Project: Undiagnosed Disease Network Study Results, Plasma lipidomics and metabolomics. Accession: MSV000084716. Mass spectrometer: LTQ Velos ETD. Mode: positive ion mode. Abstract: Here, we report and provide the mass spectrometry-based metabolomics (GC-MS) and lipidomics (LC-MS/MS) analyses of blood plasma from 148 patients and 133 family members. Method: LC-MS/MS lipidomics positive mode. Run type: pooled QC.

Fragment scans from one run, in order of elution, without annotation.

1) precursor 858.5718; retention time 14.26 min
Top, > 70 %: 840.624 640.339 | High, 30–70 %: 841.468 799.514 798.519 773.501 422.238 | Mid, 10–30 %: 822.522 722.133 713.469

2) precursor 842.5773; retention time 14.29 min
Top, > 70 %: 757.624 | High, 30–70 %: 825.547 824.541 | Mid, 10–30 %: 798.590 679.300 532.571 265.271 | Low, ≤ 10 %: 800.222 748.465 707.095

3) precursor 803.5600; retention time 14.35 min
Top, > 70 %: 220.178 219.174 | High, 30–70 %: 184.073 | Mid, 10–30 %: 221.180 | Low, ≤ 10 %: 591.822 413.267 337.887 265.973 136.139 135.120

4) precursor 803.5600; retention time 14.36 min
Top, > 70 %: 220.099 219.064 | High, 30–70 %: 786.293 | Mid, 10–30 %: 413.172 221.196 | Low, ≤ 10 %: 784.819 730.416 729.493 204.046 203.146

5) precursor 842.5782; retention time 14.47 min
Top, > 70 %: 757.336 | High, 30–70 %: 824.810 824.042 783.428 | Mid, 10–30 %: 825.574 802.852 782.239 779.585 758.031 744.439

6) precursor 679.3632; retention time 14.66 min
Top, > 70 %: 662.415 661.489 | Mid, 10–30 %: 660.745 623.411 621.442 618.704 | Low, ≤ 10 %: 620.658 594.074 535.228 184.024

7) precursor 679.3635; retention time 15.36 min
Top, > 70 %: 662.411 | High, 30–70 %: 661.449 | Mid, 10–30 %: 660.770 623.361 619.520 | Low, ≤ 10 %: 652.135 594.253 567.283 549.308 473.325

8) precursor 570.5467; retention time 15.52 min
Top, > 70 %: 272.260 | High, 30–70 %: 225.128 | Mid, 10–30 %: 496.493 328.386 254.262 135.037 | Low, ≤ 10 %: 553.405 149.102 137.023 123.090

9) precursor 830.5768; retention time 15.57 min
Top, > 70 %: 645.363 | High, 30–70 %: 184.109 | Mid, 10–30 %: 784.585 745.532 730.404 685.400 684.720 674.506 | Low, ≤ 10 %: 812.299 686.456

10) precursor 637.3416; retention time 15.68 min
Top, > 70 %: 431.096 | High, 30–70 %: 375.045 | Mid, 10–30 %: 367.160 | Low, ≤ 10 %: 581.220 417.070 385.121 353.101 337.112 311.078 297.004

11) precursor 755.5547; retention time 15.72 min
Top, > 70 %: 184.074 | High, 30–70 %: 570.548 | Mid, 10–30 %: 185.077 | Low, ≤ 10 %: 359.328 346.333 299.258 272.297 225.222 125.000 95.085

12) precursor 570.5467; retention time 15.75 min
Top, > 70 %: 514.198 272.257 | High, 30–70 %: 553.383 225.159 | Mid, 10–30 %: 552.482 513.287 458.134 371.202 328.316 254.256

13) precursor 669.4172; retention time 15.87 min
Top, > 70 %: 555.304 499.241 | Mid, 10–30 %: 592.517 463.991 423.778 318.269 276.221 254.108 181.207 134.174

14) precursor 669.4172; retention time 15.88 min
Top, > 70 %: 611.453 | High, 30–70 %: 651.254 610.638 609.362 | Mid, 10–30 %: 660.779 652.499 633.390 627.258 413.296 317.232

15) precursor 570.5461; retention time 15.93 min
Top, > 70 %: 272.228 | High, 30–70 %: 225.110 | Mid, 10–30 %: 496.414 328.262 254.208 | Low, ≤ 10 %: 271.286 207.126 149.005 135.015 123.085

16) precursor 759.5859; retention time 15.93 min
Top, > 70 %: 699.915 183.958 | High, 30–70 %: 742.311 741.571 607.480 570.623 430.168 429.108 281.072 | Mid, 10–30 %: 282.160

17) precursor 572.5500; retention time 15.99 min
Top, > 70 %: 273.275 272.305 | High, 30–70 %: 226.197 225.203 | Mid, 10–30 %: 497.572 329.332 328.308 255.266 254.312 135.025

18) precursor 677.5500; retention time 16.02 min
Top, > 70 %: 184.074 | Mid, 10–30 %: 186.078 185.077 | Low, ≤ 10 %: 125.000

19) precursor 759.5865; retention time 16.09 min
Top, > 70 %: 701.542 700.508 | High, 30–70 %: 742.622 184.005 | Mid, 10–30 %: 741.463 729.730 699.565 619.627 618.732 281.117

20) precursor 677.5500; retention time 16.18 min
Top, > 70 %: 184.048 | High, 30–70 %: 185.033 | Mid, 10–30 %: 659.558 186.043

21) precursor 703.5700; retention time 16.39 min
Top, > 70 %: 184.014 | Mid, 10–30 %: 685.481 185.977 184.971 | Low, ≤ 10 %: 684.478

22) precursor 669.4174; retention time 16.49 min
Top, > 70 %: 611.308 | Mid, 10–30 %: 651.449 610.673 545.523 544.617 | Low, ≤ 10 %: 660.861 652.449 531.465 357.180 199.798

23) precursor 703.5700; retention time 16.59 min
Top, > 70 %: 184.008 | High, 30–70 %: 185.017 | Mid, 10–30 %: 685.554 186.035 | Low, ≤ 10 %: 684.767

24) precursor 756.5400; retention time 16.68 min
Top, > 70 %: 184.074 | Mid, 10–30 %: 186.078 185.077 | Low, ≤ 10 %: 756.539 125.000

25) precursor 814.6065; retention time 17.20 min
Top, > 70 %: 631.469 184.074 | High, 30–70 %: 146.982 | Mid, 10–30 %: 609.491 | Low, ≤ 10 %: 755.456 600.588 504.245 321.260 288.162 219.827

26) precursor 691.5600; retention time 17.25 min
Top, > 70 %: 184.074 | Mid, 10–30 %: 186.078 185.077 | Low, ≤ 10 %: 125.000

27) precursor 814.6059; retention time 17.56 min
Top, > 70 %: 756.517 | Mid, 10–30 %: 755.556 673.600 | Low, ≤ 10 %: 797.469 796.613 754.456 686.090 631.548 502.135 183.991

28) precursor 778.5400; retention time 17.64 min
Top, > 70 %: 595.471 | High, 30–70 %: 719.463 573.488 146.982 | Mid, 10–30 %: 778.537 | Low, ≤ 10 %: 463.222 441.238 184.074

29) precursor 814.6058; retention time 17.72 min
Top, > 70 %: 184.074 | High, 30–70 %: 503.333 502.331 | Mid, 10–30 %: 524.319 | Low, ≤ 10 %: 600.503 599.520 538.017 527.321 504.338 484.870

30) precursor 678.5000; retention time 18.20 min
Top, > 70 %: 537.479 | High, 30–70 %: 184.073 | Mid, 10–30 %: 536.476 535.473 | Low, ≤ 10 %: 210.194 209.190 133.086 109.101 97.101 95.085

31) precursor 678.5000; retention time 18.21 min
Top, > 70 %: 537.439 | Mid, 10–30 %: 536.471 535.489 | Low, ≤ 10 %: 661.396

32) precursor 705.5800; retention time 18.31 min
Top, > 70 %: 184.015 | Mid, 10–30 %: 687.534 185.993 185.009 | Low, ≤ 10 %: 686.517

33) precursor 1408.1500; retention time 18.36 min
Top, > 70 %: 887.523 704.486 703.552 | High, 30–70 %: 886.557 | Mid, 10–30 %: 888.502 705.464 | Low, ≤ 10 %: 718.510 717.489 702.915 686.489

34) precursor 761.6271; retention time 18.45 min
Top, > 70 %: 743.556 634.161 184.030 | High, 30–70 %: 732.610 703.552 520.382 502.754 463.054 | Mid, 10–30 %: 609.908 523.257

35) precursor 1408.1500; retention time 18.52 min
Top, > 70 %: 704.530 703.531 | High, 30–70 %: 887.592 886.561 | Mid, 10–30 %: 888.538 705.516 | Low, ≤ 10 %: 718.531 717.469 686.521 685.524

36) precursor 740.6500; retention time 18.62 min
Top, > 70 %: 184.031 | Mid, 10–30 %: 722.606 710.726 184.985 | Low, ≤ 10 %: 721.738 711.530 599.481 520.459 502.466 185.996

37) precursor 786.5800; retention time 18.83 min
Top, > 70 %: 184.074 | High, 30–70 %: 186.078 185.077 | Low, ≤ 10 %: 645.485 188.082 187.081 127.004 125.000

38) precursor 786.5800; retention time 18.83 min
Top, > 70 %: 183.976 | High, 30–70 %: 185.979 184.981 | Mid, 10–30 %: 743.339 | Low, ≤ 10 %: 645.398 499.244 187.100

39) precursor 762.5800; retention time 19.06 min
Top, > 70 %: 184.074 | High, 30–70 %: 186.078 185.077 | Mid, 10–30 %: 187.081 | Low, ≤ 10 %: 188.082 127.004 125.000

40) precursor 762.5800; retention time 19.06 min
Top, > 70 %: 183.996 | High, 30–70 %: 185.982 184.994 | Mid, 10–30 %: 186.990 | Low, ≤ 10 %: 579.512 499.286 187.935

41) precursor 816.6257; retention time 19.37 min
Top, > 70 %: 183.987 | Mid, 10–30 %: 758.486 675.579 674.758 550.257 | Low, ≤ 10 %: 757.663 506.369 505.317 504.323 502.307

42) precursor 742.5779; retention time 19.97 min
Top, > 70 %: 601.525 184.045 | Mid, 10–30 %: 502.352 | Low, ≤ 10 %: 480.331 184.779

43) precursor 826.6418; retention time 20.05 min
Top, > 70 %: 768.629 767.505 | Mid, 10–30 %: 826.645 808.785 777.212 685.949 603.677 464.524 343.267 184.036

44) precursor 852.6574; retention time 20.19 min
Top, > 70 %: 794.638 | High, 30–70 %: 793.557 | Mid, 10–30 %: 834.729 832.508 817.673 | Low, ≤ 10 %: 833.633 796.544 792.644 490.484 464.431

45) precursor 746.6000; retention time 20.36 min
Top, > 70 %: 183.977 | Mid, 10–30 %: 703.462 184.934 | Low, ≤ 10 %: 623.511 605.401 483.375 386.136 185.970

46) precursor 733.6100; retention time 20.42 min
Top, > 70 %: 184.073 | Mid, 10–30 %: 186.078 185.077 | Low, ≤ 10 %: 125.000

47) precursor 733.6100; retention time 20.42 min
Top, > 70 %: 184.020 | High, 30–70 %: 185.007 | Mid, 10–30 %: 715.615 | Low, ≤ 10 %: 186.054

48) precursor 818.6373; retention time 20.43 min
Top, > 70 %: 760.660 | High, 30–70 %: 759.603 184.023 | Low, ≤ 10 %: 758.639 690.876 677.117 635.679 552.402 526.464 478.425

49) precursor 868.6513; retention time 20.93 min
Top, > 70 %: 810.569 | High, 30–70 %: 808.605 502.281 | Mid, 10–30 %: 809.557 584.349 506.314 | Low, ≤ 10 %: 811.408 603.476 588.281 504.480

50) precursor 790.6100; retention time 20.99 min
Top, > 70 %: 184.074 | High, 30–70 %: 186.078 185.077 | Low, ≤ 10 %: 188.083 187.082 127.004 125.000

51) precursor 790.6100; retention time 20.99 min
Top, > 70 %: 183.965 | High, 30–70 %: 185.965 184.957 | Mid, 10–30 %: 187.059 | Low, ≤ 10 %: 747.483 649.350 527.366 526.368 188.049

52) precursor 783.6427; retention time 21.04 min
Top, > 70 %: 184.028 | Mid, 10–30 %: 765.704 724.529 | Low, ≤ 10 %: 723.730 706.334 659.784 600.494 599.578 469.352 185.121

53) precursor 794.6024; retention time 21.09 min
Top, > 70 %: 184.030 | Mid, 10–30 %: 653.524 554.333 | Low, ≤ 10 %: 735.595 734.527 652.715 614.613 480.317

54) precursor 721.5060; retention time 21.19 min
Top, > 70 %: 184.074 | Mid, 10–30 %: 280.300 185.077 | Low, ≤ 10 %: 481.262 440.165 332.344 281.304 186.077 165.026 125.000

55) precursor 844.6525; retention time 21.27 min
Top, > 70 %: 786.602 | High, 30–70 %: 785.523 | Mid, 10–30 %: 184.048 | Low, ≤ 10 %: 826.859 808.715 795.676 752.674 661.606 550.322 502.406

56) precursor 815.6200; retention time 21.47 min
Top, > 70 %: 184.073 | High, 30–70 %: 185.077 | Mid, 10–30 %: 186.078 | Low, ≤ 10 %: 187.081 125.000

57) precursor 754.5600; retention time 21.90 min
Top, > 70 %: 393.255 392.278 | High, 30–70 %: 394.254 | Mid, 10–30 %: 736.535 363.260 362.250 361.234 | Low, ≤ 10 %: 735.627 613.527 295.292

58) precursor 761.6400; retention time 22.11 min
Top, > 70 %: 183.996 | High, 30–70 %: 184.977 | Mid, 10–30 %: 743.537 185.995 | Low, ≤ 10 %: 742.583

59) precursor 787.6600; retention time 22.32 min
Top, > 70 %: 184.019 | Mid, 10–30 %: 769.704 184.991 | Low, ≤ 10 %: 768.785 185.996

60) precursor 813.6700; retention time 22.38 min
Top, > 70 %: 184.057 | Mid, 10–30 %: 795.704 185.060 | Low, ≤ 10 %: 794.702 754.706 753.779 753.166 186.092

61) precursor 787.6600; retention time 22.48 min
Top, > 70 %: 183.993 | Mid, 10–30 %: 769.693 185.041 | Low, ≤ 10 %: 768.741 186.009

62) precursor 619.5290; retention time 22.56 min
Top, > 70 %: 601.495 | High, 30–70 %: 527.458 | Mid, 10–30 %: 545.466 | Low, ≤ 10 %: 583.471 521.499 509.493 447.383 433.374 339.267 337.244

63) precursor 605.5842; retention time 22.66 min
Top, > 70 %: 588.511 570.558 346.340 299.264 | Low, ≤ 10 %: 589.238 586.516 569.729 346.999 300.250

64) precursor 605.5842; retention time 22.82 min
Top, > 70 %: 588.481 570.479 346.260 299.175 | Mid, 10–30 %: 587.565 | Low, ≤ 10 %: 586.509 569.644 300.217 265.244 264.229

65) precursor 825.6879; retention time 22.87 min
Top, > 70 %: 183.953 | Mid, 10–30 %: 807.583 766.491 | Low, ≤ 10 %: 796.639 796.020 795.340 765.627 764.741 642.549 184.898

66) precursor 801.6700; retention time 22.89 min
Top, > 70 %: 184.044 | Mid, 10–30 %: 782.648 185.026 | Low, ≤ 10 %: 783.705 186.023

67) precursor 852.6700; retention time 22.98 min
Top, > 70 %: 184.005 | Mid, 10–30 %: 793.678 792.578 185.022 | Low, ≤ 10 %: 822.299 809.656 669.686 668.665 565.519 186.037

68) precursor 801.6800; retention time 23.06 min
Top, > 70 %: 183.958 | Mid, 10–30 %: 783.568 184.937 | Low, ≤ 10 %: 782.588 185.928

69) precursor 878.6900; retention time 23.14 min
Top, > 70 %: 183.976 | Mid, 10–30 %: 184.948 | Low, ≤ 10 %: 860.425 819.497 818.479 695.534 592.405 591.410 590.388 186.021

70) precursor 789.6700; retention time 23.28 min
Top, > 70 %: 184.049 | Mid, 10–30 %: 770.633 185.011 | Low, ≤ 10 %: 771.737 186.008

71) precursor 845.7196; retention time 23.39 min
Top, > 70 %: 184.073 | Mid, 10–30 %: 268.131 185.077 | Low, ≤ 10 %: 638.620 612.610 264.272 250.122 186.078 125.000 104.107

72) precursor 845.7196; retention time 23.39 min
Top, > 70 %: 816.401 | High, 30–70 %: 836.220 761.533 | Mid, 10–30 %: 837.203 827.662 786.687 630.662 521.979 268.196 184.054

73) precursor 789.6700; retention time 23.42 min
Top, > 70 %: 184.044 | Mid, 10–30 %: 771.684 185.016 | Low, ≤ 10 %: 770.709 186.100

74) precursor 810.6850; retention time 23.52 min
Top, > 70 %: 627.589 626.585 | High, 30–70 %: 751.582 750.579 184.074 | Mid, 10–30 %: 146.982 | Low, ≤ 10 %: 605.608 604.607 587.595 586.595

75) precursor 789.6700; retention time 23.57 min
Top, > 70 %: 184.016 | Mid, 10–30 %: 771.656 185.008 | Low, ≤ 10 %: 770.610 665.536 185.981

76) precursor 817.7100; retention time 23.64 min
Top, > 70 %: 183.973 | Mid, 10–30 %: 799.614 185.997 184.960 | Low, ≤ 10 %: 798.674 796.040 788.617 757.501 630.694 503.362

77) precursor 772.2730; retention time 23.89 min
Top, > 70 %: 221.085 | High, 30–70 %: 281.051 239.095 225.043 149.045 | Mid, 10–30 %: 355.071 299.062 295.103 207.033 184.074

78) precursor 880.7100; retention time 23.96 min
Top, > 70 %: 183.958 | Mid, 10–30 %: 184.937 | Low, ≤ 10 %: 862.791 821.587 820.523 696.669 594.645 593.505 592.459 185.950

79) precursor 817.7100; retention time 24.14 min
Top, > 70 %: 184.014 | High, 30–70 %: 799.711 184.987 | Mid, 10–30 %: 693.623 186.001 | Low, ≤ 10 %: 800.676 798.608 757.488 692.620 671.649

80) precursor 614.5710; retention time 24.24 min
Top, > 70 %: 614.577 | High, 30–70 %: 579.586 341.307 | Mid, 10–30 %: 597.482 392.408 313.291 | Low, ≤ 10 %: 596.688 558.961 415.336 264.245

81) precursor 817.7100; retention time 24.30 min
Top, > 70 %: 184.075 | High, 30–70 %: 799.734 | Mid, 10–30 %: 185.054 | Low, ≤ 10 %: 798.900 186.090

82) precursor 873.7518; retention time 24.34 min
Top, > 70 %: 855.711 815.678 814.645 690.353 | High, 30–70 %: 856.805 854.931 844.757 837.662 635.464 615.508

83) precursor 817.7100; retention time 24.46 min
Top, > 70 %: 184.010 | Mid, 10–30 %: 799.607 185.023 | Low, ≤ 10 %: 185.967

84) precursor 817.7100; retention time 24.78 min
Top, > 70 %: 183.941 | Mid, 10–30 %: 799.639 184.927 | Low, ≤ 10 %: 800.493 798.743 757.572 739.413 693.594 186.007

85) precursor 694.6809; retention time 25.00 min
Top, > 70 %: 676.696 | High, 30–70 %: 677.689 | Mid, 10–30 %: 659.617 636.682 618.738 | Low, ≤ 10 %: 658.785 634.596 609.394 395.275 311.319

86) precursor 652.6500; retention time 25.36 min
Top, > 70 %: 634.650 | Mid, 10–30 %: 354.374 298.310 284.295 280.300 | Low, ≤ 10 %: 616.643 311.294 268.301 266.285 265.272

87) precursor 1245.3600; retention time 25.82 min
Top, > 70 %: 1227.017 | High, 30–70 %: 1227.975 | Mid, 10–30 %: 1199.704 1185.666 1160.559 1134.047 1104.812 1038.812 | Low, ≤ 10 %: 1229.978 1112.695

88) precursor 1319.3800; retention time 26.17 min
Top, > 70 %: 1301.986 1301.111 1289.856 1244.565 1067.583 | High, 30–70 %: 1289.000 1242.840 1217.374 1065.452 533.321

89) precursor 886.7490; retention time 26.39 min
Top, > 70 %: 869.685 575.439 | High, 30–70 %: 577.444 | Mid, 10–30 %: 868.995 851.682 | Low, ≤ 10 %: 867.837 613.464 603.540 599.516 573.545

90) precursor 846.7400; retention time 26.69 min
Top, > 70 %: 829.678 | High, 30–70 %: 549.431 548.440 | Mid, 10–30 %: 601.486 600.497 575.431 574.457 547.416 | Low, ≤ 10 %: 828.828 811.662

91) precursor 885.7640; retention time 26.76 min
Top, > 70 %: 868.676 | High, 30–70 %: 867.812 | Mid, 10–30 %: 850.849 605.457 602.463 601.545 599.527 563.517 | Low, ≤ 10 %: 604.493 549.433

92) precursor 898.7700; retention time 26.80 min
Top, > 70 %: 881.684 | High, 30–70 %: 880.747 601.456 600.465 | Mid, 10–30 %: 599.491 | Low, ≤ 10 %: 863.715 603.517 602.446 598.500 597.453

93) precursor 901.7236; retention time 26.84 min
Top, > 70 %: 901.732 621.496 | Mid, 10–30 %: 623.470 619.514 | Low, ≤ 10 %: 884.767 883.804 622.460 620.544 601.559 599.493

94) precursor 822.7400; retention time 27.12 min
Top, > 70 %: 551.443 550.458 549.482 523.435 522.441 | High, 30–70 %: 805.640 577.476 576.489 548.480 | Mid, 10–30 %: 521.462

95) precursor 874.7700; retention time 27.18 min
Top, > 70 %: 857.722 575.463 | High, 30–70 %: 603.489 602.517 577.489 576.497 574.482 | Mid, 10–30 %: 839.695 601.508 573.446

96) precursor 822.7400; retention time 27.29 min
Top, > 70 %: 549.422 525.406 524.426 | High, 30–70 %: 577.459 576.443 551.420 548.419 523.402 | Mid, 10–30 %: 550.407 522.439

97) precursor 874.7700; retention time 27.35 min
Top, > 70 %: 857.731 | High, 30–70 %: 601.492 577.497 576.492 | Mid, 10–30 %: 856.895 839.703 600.501 579.485 575.503 574.499

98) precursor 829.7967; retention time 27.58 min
Top, > 70 %: 570.548 | High, 30–70 %: 523.472 | Mid, 10–30 %: 225.221 | Low, ≤ 10 %: 299.258 272.297 254.286 123.117 121.101 109.101 95.085

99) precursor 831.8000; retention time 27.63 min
Top, > 70 %: 572.542 571.573 | High, 30–70 %: 525.456 524.480 | Mid, 10–30 %: 575.502 570.596 549.481 523.477 | Low, ≤ 10 %: 814.804 577.500

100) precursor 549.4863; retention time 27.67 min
Top, > 70 %: 549.485 265.215 237.201 | High, 30–70 %: 313.339 239.136 211.145 | Mid, 10–30 %: 475.396 219.148 135.009 123.051
